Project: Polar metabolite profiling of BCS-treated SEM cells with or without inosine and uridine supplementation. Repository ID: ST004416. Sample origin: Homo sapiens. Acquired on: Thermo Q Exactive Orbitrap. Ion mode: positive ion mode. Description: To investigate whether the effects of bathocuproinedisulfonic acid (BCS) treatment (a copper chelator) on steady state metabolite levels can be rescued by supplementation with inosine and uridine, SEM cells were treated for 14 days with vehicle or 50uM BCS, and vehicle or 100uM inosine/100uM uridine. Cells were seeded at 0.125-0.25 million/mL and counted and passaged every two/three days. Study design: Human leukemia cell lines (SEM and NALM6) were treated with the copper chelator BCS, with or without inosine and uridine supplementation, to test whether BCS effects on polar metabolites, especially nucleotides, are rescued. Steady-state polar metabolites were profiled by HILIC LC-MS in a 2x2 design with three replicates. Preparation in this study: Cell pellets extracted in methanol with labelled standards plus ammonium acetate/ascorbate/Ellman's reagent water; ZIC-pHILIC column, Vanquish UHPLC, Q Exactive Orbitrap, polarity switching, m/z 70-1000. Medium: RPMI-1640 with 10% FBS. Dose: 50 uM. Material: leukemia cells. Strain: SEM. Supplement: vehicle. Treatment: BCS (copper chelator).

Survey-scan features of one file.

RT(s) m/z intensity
415 772.582 1.2e5
415 143.045 1.2e5
415 344.994 1.1e5
415 186.059 9.8e4
415 297.097 9.2e4
416 249.060 4.9e5
416 192.043 4.2e5
416 303.049 3.2e5
416 122.077 2.7e5
416 191.979 2.6e5
416 472.110 2.5e5
416 171.040 2.4e5
416 122.045 2.3e5
416 500.105 2.0e5
416 192.039 2.0e5
416 192.120 1.9e5
416 187.071 1.5e5
416 213.039 1.4e5
416 207.061 1.4e5
416 188.055 1.2e5
417 296.131 8.1e5
417 331.044 3.9e5
417 270.117 1.6e5
417 368.118 1.5e5
417 201.039 1.3e5
417 283.175 1.2e5
417 126.055 1.1e5
417 125.090 1.0e5
417 245.076 1.0e5
417 344.227 9.9e4
417 170.081 8.3e4
419 271.042 2.9e5
419 236.150 2.8e5
419 233.113 2.7e5
419 366.139 2.0e5
419 209.003 1.6e5
419 248.143 1.4e5
419 330.103 1.4e5
419 336.073 1.3e5
419 264.107 1.2e5
419 243.049 1.2e5
419 174.128 9.6e4
419 237.196 9.2e4
420 231.050 3.9e5
420 454.118 3.7e5
420 266.104 2.5e5
420 284.133 2.1e5
420 123.078 2.0e5
420 381.150 1.8e5
420 239.066 1.5e5
420 330.047 1.1e5
421 195.123 6.0e5
421 114.091 2.4e5
421 193.047 2.1e5
421 359.038 1.8e5
421 563.110 1.7e5
421 282.117 1.5e5
421 113.023 1.2e5
422 354.083 3.8e5
422 399.087 1.9e5
422 117.068 1.5e5
422 815.633 1.3e5
422 189.123 1.2e5
422 392.118 1.1e5
422 168.077 1.1e5
422 294.116 1.1e5
423 401.214 1.8e5
423 188.128 1.1e5
423 147.080 1.0e5
423 216.196 9.6e4
423 163.112 8.5e4
424 428.384 1.2e5
424 383.092 9.8e4
424 322.295 9.6e4
424 752.556 9.3e4
426 122.077 2.3e5
426 230.113 8.8e4
427 252.144 6.9e5
427 202.035 6.6e5
427 397.073 3.7e5
427 357.081 2.6e5
427 838.628 1.3e5
427 160.024 9.5e4
427 185.044 8.4e4
428 146.081 2.2e5
428 245.194 1.8e5
428 174.088 1.2e5
428 168.065 1.1e5
428 251.046 9.0e4
428 87.399 7.2e4
429 205.068 5.9e5
429 319.076 2.3e5
429 390.113 1.7e5
429 358.054 1.0e5
430 291.082 1.7e5
430 263.087 1.6e5
431 236.014 2.2e5
431 316.063 1.8e5
431 303.068 1.7e5
431 187.108 1.5e5
431 242.175 1.0e5
431 118.065 9.7e4
431 246.061 9.0e4
432 344.108 4.5e5
432 375.198 2.1e5
432 358.125 1.2e5
432 301.032 1.1e5
432 231.030 1.1e5
432 123.040 1.0e5
432 195.061 8.9e4
432 310.310 7.5e4
434 277.102 3.4e5
434 205.118 2.0e5
434 304.065 1.3e5
434 230.006 1.2e5
434 126.055 1.0e5
434 160.060 1.0e5
434 400.305 1.0e5
435 202.071 8.1e5
435 146.980 5.3e5
435 314.084 1.8e5
435 219.134 1.4e5
435 332.146 1.3e5
435 77.091 1.1e5
435 750.404 1.0e5
435 242.065 9.8e4
435 196.060 9.6e4
436 273.058 2.3e5
436 345.042 1.8e5
436 81.045 1.0e5
437 234.076 2.7e5
437 191.102 2.4e5
437 176.055 1.2e5
438 371.315 1.2e5
438 124.039 1.2e5
438 144.138 1.1e5
438 387.089 1.1e5
438 720.587 1.1e5
438 150.112 1.0e5
438 155.107 9.5e4
439 149.060 1.2e5
441 142.123 1.0e5
441 241.154 1.0e5
441 315.174 1.0e5
442 291.068 7.7e5
442 748.616 1.3e5
442 136.039 9.6e4
442 353.324 9.1e4
443 90.091 2.2e5
443 502.243 1.5e5
444 708.487 1.2e5
444 229.118 1.1e5
444 189.985 1.1e5
444 175.148 9.9e4
445 175.072 2.1e5
445 297.134 1.9e5
445 71.073 1.7e5
445 430.127 1.5e5
445 120.044 1.2e5
445 282.082 1.2e5
446 133.063 5.3e5
446 150.128 3.4e5
446 98.984 2.7e5
446 565.998 1.6e5
447 721.505 3.2e5
447 201.087 3.1e5
447 194.117 2.6e5
447 499.215 2.6e5
447 258.087 2.4e5
447 131.085 2.4e5
447 294.109 2.3e5
447 132.080 2.0e5
449 292.102 7.5e5
449 231.097 6.5e5
449 84.044 5.9e5
449 411.120 4.5e5
449 290.134 3.3e5
449 161.092 1.9e5
449 349.123 1.3e5
450 274.091 8.5e5
450 394.134 3.6e5
450 361.087 3.3e5
450 134.081 3.1e5
450 132.116 2.0e5
450 125.071 1.9e5
450 173.092 1.8e5
450 160.097 1.5e5
450 170.096 1.4e5
451 265.103 4.9e5
451 442.128 4.7e5
451 178.071 2.8e5
451 426.124 2.7e5
451 112.087 2.0e5
451 256.092 1.9e5
451 321.092 1.9e5
452 247.092 8.0e5
452 133.063 7.0e5
452 257.998 6.2e5
452 259.107 6.0e5
452 194.085 3.7e5
